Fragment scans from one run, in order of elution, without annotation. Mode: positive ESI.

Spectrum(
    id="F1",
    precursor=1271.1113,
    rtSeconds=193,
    moz=[106.065,141.143,174.053,191.087,192.050,196.038,204.011,305.803,350.115,351.123,352.119,922.022,923.009,1012.035],
    ab=[15,7,13,23,8,7,7,7,100,33,17,9,17,8]
)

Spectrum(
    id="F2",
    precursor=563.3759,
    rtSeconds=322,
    moz=[151.043,160.900,164.011,249.168,288.122,309.989,337.229,349.073,409.242,415.005,442.965,504.866,536.975,563.375],
    ab=[12,10,11,10,10,9,9,9,12,10,10,10,11,100]
)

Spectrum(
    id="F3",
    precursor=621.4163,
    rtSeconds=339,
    moz=[97.990,132.964,136.011,137.008,287.161,339.216,340.224,393.137,399.202,432.013,439.124,542.970,563.825,621.418],
    ab=[11,12,11,13,12,14,10,14,12,12,14,13,13,100]
)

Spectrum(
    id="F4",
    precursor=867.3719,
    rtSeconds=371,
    moz=[155.017,435.383,437.179,438.204,453.105,453.167,454.070,454.168,454.241,455.083,455.166,456.176,456.241,544.912],
    ab=[4,3,10,3,4,100,3,27,3,3,12,3,4,3]
)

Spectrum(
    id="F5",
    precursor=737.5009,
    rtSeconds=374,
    moz=[116.046,168.861,174.878,304.026,355.086,425.006,437.189,438.202,454.164,552.134,556.894,595.292,700.289,737.501],
    ab=[14,14,14,15,12,12,31,12,19,14,14,18,15,100]
)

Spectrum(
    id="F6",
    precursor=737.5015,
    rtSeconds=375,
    moz=[79.018,119.950,200.923,301.957,310.143,346.005,375.039,382.883,437.195,438.208,459.828,525.170,577.277,737.501],
    ab=[10,10,9,9,11,10,9,10,15,10,10,10,10,100]
)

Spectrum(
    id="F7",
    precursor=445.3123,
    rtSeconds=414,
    moz=[145.100,146.120,292.094,322.081,332.803,335.940,336.239,359.245,378.941,399.235,401.171,407.174,422.179,445.313],
    ab=[15,18,21,18,14,17,16,25,18,24,13,15,17,100]
)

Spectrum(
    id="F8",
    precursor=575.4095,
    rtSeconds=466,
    moz=[145.992,157.020,176.913,237.111,240.956,276.130,298.255,302.192,355.224,385.173,405.214,506.354,550.225,575.411],
    ab=[8,9,8,10,10,11,10,9,9,10,10,11,9,100]
)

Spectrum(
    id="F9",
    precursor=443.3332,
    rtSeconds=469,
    moz=[82.873,134.999,142.946,147.123,159.082,175.077,186.999,217.158,365.051,367.135,386.172,403.236,440.450,443.330],
    ab=[11,11,10,9,10,9,12,11,11,12,12,9,9,100]
)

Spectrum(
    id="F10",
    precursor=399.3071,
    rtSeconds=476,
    moz=[84.044,115.037,165.059,191.179,261.131,266.892,335.143,337.955,343.219,343.930,348.194,353.227,357.228,399.306],
    ab=[12,14,12,11,13,11,11,9,10,10,11,13,13,100]
)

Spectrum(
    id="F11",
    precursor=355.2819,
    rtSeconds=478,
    moz=[75.026,87.028,91.051,111.083,231.147,246.917,265.178,296.290,310.321,324.336,331.231,337.209,353.339,355.281],
    ab=[17,16,11,13,15,12,10,27,19,10,13,12,11,100]
)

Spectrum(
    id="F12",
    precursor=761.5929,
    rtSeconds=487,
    moz=[105.112,131.903,173.786,184.073,186.073,193.788,231.011,279.865,283.064,287.930,360.829,535.093,577.387,759.628],
    ab=[11,9,8,100,10,9,8,9,9,8,9,10,8,8]
)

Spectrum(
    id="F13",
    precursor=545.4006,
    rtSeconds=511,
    moz=[181.150,184.888,212.172,349.213,374.982,381.271,398.832,400.105,423.270,438.213,505.282,527.382,543.365,545.404],
    ab=[12,9,9,10,10,9,8,9,8,8,8,13,13,100]
)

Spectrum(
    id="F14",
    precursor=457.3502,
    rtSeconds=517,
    moz=[87.000,93.069,123.114,184.893,249.052,274.876,285.094,313.780,333.301,366.131,381.111,412.131,455.321,457.349],
    ab=[12,15,11,11,11,11,13,11,10,14,13,17,13,100]
)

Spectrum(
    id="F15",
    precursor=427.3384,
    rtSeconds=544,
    moz=[97.101,99.970,153.132,181.035,183.022,232.218,290.218,311.106,314.774,315.123,345.081,408.354,423.458,427.338],
    ab=[11,10,9,17,11,9,14,12,11,10,9,10,14,100]
)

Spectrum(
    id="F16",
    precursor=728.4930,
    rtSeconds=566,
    moz=[117.093,177.143,185.112,185.895,186.125,190.899,215.145,303.208,456.360,586.839,685.436,686.440,687.442,713.485],
    ab=[17,15,17,18,17,17,15,16,16,17,100,77,24,15]
)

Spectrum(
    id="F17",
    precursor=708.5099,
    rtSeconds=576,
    moz=[115.078,117.094,139.045,184.078,271.047,495.266,496.275,551.329,552.336,607.389,608.388,663.449,664.452,708.506],
    ab=[19,39,19,28,17,41,45,100,42,62,24,42,26,33]
)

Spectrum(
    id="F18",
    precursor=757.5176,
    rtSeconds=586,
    moz=[117.088,144.084,175.135,184.072,186.127,215.144,233.179,331.231,476.841,523.380,577.596,664.459,755.534,757.526],
    ab=[11,12,17,100,16,12,13,11,11,12,11,12,18,37]
)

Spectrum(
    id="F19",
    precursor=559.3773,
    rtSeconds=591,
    moz=[80.957,87.043,168.040,177.117,276.087,342.766,379.332,418.267,421.235,448.328,497.372,539.142,557.439,559.380],
    ab=[20,14,15,15,15,19,14,15,15,15,16,16,20,100]
)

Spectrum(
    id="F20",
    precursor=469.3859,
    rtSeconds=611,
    moz=[184.889,199.991,201.856,270.236,350.352,379.367,381.326,407.407,412.377,413.969,461.924,466.450,467.305,469.384],
    ab=[12,6,6,7,7,6,8,6,7,6,7,6,6,100]
)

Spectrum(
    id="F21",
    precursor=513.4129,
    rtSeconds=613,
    moz=[80.952,140.066,217.050,227.094,285.332,344.081,397.810,424.792,454.791,467.116,473.289,493.210,511.410,513.412],
    ab=[14,12,16,13,14,13,11,11,12,13,11,14,15,100]
)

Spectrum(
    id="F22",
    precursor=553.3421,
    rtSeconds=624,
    moz=[132.102,157.083,373.344,385.080,385.186,403.349,427.321,487.808,509.392,550.628,551.366,551.633,551.709,553.341],
    ab=[20,20,17,19,28,21,20,18,23,100,47,20,24,43]
)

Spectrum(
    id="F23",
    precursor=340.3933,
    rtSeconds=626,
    moz=[76.034,114.086,184.891,196.044,233.152,295.191,296.288,297.308,299.135,338.346,340.395],
    ab=[10,13,10,11,8,10,22,16,11,9,100]
)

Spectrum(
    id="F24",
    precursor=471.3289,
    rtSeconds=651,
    moz=[83.083,129.091,146.981,171.006,199.171,203.067,236.998,242.836,242.867,309.051,371.176,449.309,469.386,471.329],
    ab=[15,10,10,11,13,18,17,14,14,11,10,17,21,100]
)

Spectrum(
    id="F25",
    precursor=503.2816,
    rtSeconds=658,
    moz=[82.944,83.088,184.891,241.119,244.123,252.881,289.172,399.241,433.013,457.277,480.825,501.311,501.362,503.285],
    ab=[24,27,26,22,20,19,20,39,19,27,20,19,32,100]
)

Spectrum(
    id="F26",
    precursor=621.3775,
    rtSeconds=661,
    moz=[157.118,184.907,242.843,253.106,264.208,313.179,314.186,454.990,468.139,553.388,554.391,555.396,573.357,619.363],
    ab=[13,13,12,15,18,100,14,12,17,43,37,13,13,61]
)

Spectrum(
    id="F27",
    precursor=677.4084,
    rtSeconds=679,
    moz=[158.964,214.130,265.139,267.120,272.967,321.068,340.953,351.234,405.158,423.257,495.250,521.367,675.497,677.402],
    ab=[14,13,12,13,13,15,13,13,15,14,12,14,13,100]
)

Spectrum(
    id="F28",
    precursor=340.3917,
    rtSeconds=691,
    moz=[86.096,93.071,95.084,125.096,134.025,135.007,161.134,184.901,228.224,275.149,289.189,296.294,308.269,340.393],
    ab=[14,16,10,14,10,10,18,12,10,13,11,21,11,100]
)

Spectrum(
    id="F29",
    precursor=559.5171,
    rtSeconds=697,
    moz=[80.950,90.979,145.088,162.052,226.945,228.116,231.119,242.287,281.183,319.030,336.994,489.806,557.493,559.513],
    ab=[9,13,7,8,12,8,8,8,8,9,10,9,12,100]
)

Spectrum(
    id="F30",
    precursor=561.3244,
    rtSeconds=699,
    moz=[90.977,148.986,158.964,218.922,260.942,282.291,285.815,309.324,349.203,366.153,516.336,559.384,559.515,561.323],
    ab=[13,15,12,13,12,12,14,12,13,14,12,74,100,57]
)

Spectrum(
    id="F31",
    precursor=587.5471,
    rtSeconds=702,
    moz=[153.102,157.120,196.102,216.259,216.922,244.841,250.878,296.859,314.954,344.763,349.006,369.783,560.846,587.546],
    ab=[11,11,11,11,21,12,10,12,12,11,11,10,11,100]
)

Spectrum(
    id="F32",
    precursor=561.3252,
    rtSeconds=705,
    moz=[95.086,132.991,158.964,161.938,275.160,282.277,301.218,310.311,355.937,515.316,521.250,559.382,559.514,561.321],
    ab=[16,21,27,15,16,29,17,23,16,15,20,72,95,100]
)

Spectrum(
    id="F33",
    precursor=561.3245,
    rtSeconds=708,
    moz=[206.892,210.995,226.124,310.308,313.199,330.850,361.025,425.018,457.267,497.345,515.314,559.380,559.516,561.323],
    ab=[13,12,14,17,12,12,14,12,13,13,23,57,100,82]
)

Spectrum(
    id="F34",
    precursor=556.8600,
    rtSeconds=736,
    moz=[133.079,158.963,190.899,205.118,226.952,264.852,266.904,334.907,354.899,356.192,389.042,514.993,553.845,554.400],
    ab=[53,56,56,52,100,52,68,56,75,56,54,56,57,67]
)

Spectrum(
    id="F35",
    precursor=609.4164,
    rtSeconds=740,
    moz=[87.040,90.983,107.970,109.105,158.964,174.016,174.064,184.890,269.002,270.970,355.086,565.450,606.929,609.414],
    ab=[13,11,10,12,17,12,12,12,15,15,11,11,11,100]
)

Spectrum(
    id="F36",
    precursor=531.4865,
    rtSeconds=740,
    moz=[90.978,132.985,135.002,184.885,200.948,226.948,255.117,268.936,284.815,334.804,356.705,383.318,487.390,531.481],
    ab=[21,11,11,11,11,12,9,10,11,10,9,10,11,100]
)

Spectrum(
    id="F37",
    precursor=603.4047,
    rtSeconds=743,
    moz=[158.959,162.994,176.068,200.139,206.054,223.893,226.951,266.844,272.915,343.224,367.843,486.990,601.544,603.404],
    ab=[18,17,16,18,16,16,17,16,15,17,16,18,18,100]
)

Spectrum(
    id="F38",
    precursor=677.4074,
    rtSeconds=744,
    moz=[120.981,218.918,226.950,270.974,382.847,399.238,421.414,429.269,450.940,478.795,652.925,673.561,675.432,677.409],
    ab=[12,18,21,11,11,14,14,14,11,15,11,12,24,100]
)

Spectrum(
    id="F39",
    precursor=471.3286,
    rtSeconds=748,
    moz=[90.977,132.989,135.007,175.143,175.952,184.885,198.991,217.090,283.087,317.166,337.147,469.309,469.374,471.328],
    ab=[12,17,29,10,11,14,11,12,13,14,13,12,23,100]
)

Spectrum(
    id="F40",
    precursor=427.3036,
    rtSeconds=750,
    moz=[80.947,90.976,155.116,158.964,173.025,208.893,218.073,226.955,289.200,311.288,324.337,372.208,387.992,427.304],
    ab=[14,14,15,13,15,13,14,19,13,13,14,13,14,100]
)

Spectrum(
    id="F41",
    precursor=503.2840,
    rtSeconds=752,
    moz=[162.056,168.078,185.890,198.083,202.009,223.036,239.899,347.827,399.238,457.277,458.276,499.241,501.374,503.283],
    ab=[21,15,12,12,14,13,13,12,18,21,25,13,22,100]
)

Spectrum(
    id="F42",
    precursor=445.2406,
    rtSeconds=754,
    moz=[132.989,135.007,163.002,241.104,262.128,295.203,353.237,399.233,400.239,404.967,411.409,416.708,443.334,445.242],
    ab=[16,16,15,15,14,18,14,47,31,14,14,16,39,100]
)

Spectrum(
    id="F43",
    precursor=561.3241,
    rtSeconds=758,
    moz=[90.976,203.064,226.952,294.934,315.183,329.067,371.168,377.197,457.277,515.353,516.323,559.380,559.514,561.327],
    ab=[13,13,20,14,13,12,15,14,13,21,14,60,100,74]
)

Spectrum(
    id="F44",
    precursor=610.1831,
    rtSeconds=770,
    moz=[149.045,167.056,221.087,239.094,240.094,267.000,281.052,285.011,299.061,300.067,355.069,356.067,357.066,419.989],
    ab=[29,16,39,27,34,17,19,39,54,21,100,66,23,16]
)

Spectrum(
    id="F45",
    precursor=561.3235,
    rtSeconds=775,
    moz=[90.976,158.963,165.111,182.907,226.961,286.990,310.840,324.892,357.146,374.143,503.269,559.379,559.519,561.324],
    ab=[10,13,9,11,13,14,12,11,10,12,10,42,56,100]
)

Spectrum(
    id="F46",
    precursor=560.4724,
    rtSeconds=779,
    moz=[242.278,343.410,349.177,379.204,420.188,451.916,457.273,458.290,469.313,493.240,513.297,515.317,516.312,521.218],
    ab=[71,41,57,60,57,57,57,66,78,41,41,100,51,60]
)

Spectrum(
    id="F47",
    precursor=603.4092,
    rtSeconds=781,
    moz=[87.043,199.148,381.324,441.309,475.262,531.891,536.375,536.804,537.392,537.472,538.399,557.227,589.447,603.407],
    ab=[13,12,10,10,12,12,10,10,100,16,25,11,10,48]
)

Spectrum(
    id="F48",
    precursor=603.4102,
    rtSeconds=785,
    moz=[117.097,200.957,230.996,257.910,359.166,395.012,537.397,538.395,538.462,539.368,543.244,548.591,600.907,603.410],
    ab=[15,12,11,13,15,11,100,33,22,16,12,13,13,49]
)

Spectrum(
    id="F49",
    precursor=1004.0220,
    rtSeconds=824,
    moz=[114.086,208.981,221.000,280.231,311.888,748.355,813.591,818.418,825.216,841.473,943.993,944.132,944.989,946.020],
    ab=[14,11,13,13,12,20,12,11,18,17,100,11,25,13]
)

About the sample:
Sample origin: Mus musculus
Instrument: maXis
Genotype: specific pathogen free
Health: healthy
Sex: female
Method: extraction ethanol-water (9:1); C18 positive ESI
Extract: ethanol-water (9:1)
Project: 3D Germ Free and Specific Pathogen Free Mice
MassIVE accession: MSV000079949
